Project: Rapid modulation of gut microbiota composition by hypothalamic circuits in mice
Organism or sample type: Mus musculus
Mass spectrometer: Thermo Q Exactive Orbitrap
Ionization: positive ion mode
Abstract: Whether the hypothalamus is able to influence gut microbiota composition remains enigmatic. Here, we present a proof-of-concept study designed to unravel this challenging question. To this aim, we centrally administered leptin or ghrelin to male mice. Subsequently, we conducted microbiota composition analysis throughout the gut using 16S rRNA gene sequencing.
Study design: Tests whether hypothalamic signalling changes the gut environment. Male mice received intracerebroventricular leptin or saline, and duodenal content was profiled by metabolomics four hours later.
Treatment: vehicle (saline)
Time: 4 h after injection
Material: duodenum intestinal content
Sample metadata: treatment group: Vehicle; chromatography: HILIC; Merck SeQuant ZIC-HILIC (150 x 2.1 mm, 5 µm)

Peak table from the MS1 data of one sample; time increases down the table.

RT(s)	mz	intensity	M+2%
347	373.2078	3.5e4	-
350	176.1280	7.3e5	-
350	206.0481	4.7e5	-
350	492.1862	2.4e5	-
350	130.1226	1.5e5	-
350	190.0974	1.2e5	-
350	119.1382	1.0e5	-
350	523.3373	9.2e4	-
350	482.2720	3.7e4	-
353	114.1277	5.1e5	-
353	174.1488	3.8e5	-
353	156.1383	3.3e5	-
353	264.1591	2.5e5	-
353	114.1107	2.4e5	-
356	116.1069	1.8e6	-
356	480.2771	1.3e6	-
356	498.2881	9.5e5	-
356	60.0447	4.6e5	-
356	286.2010	2.6e5	-
356	190.0498	2.6e5	-
356	231.1702	8.9e4	-
356	454.3164	8.3e4	-
356	143.1179	8.3e4	-
356	537.3268	8.0e4	-
356	534.3705	7.1e4	-
356	576.3301	3.8e4	-
356	188.1644	3.6e4	-
359	358.2583	2.7e5	-
359	200.1644	2.7e5	-
359	654.3817	1.6e5	-
359	124.0869	1.1e5	-
359	125.1073	1.0e5	-
359	149.1073	7.5e4	-
359	575.3713	5.8e4	-
359	126.0204	4.4e4	-
363	328.3205	9.0e5	-
363	142.1226	5.3e5	-
363	158.1539	2.9e5	-
363	519.3093	1.8e5	-
363	310.3102	4.2e4	-
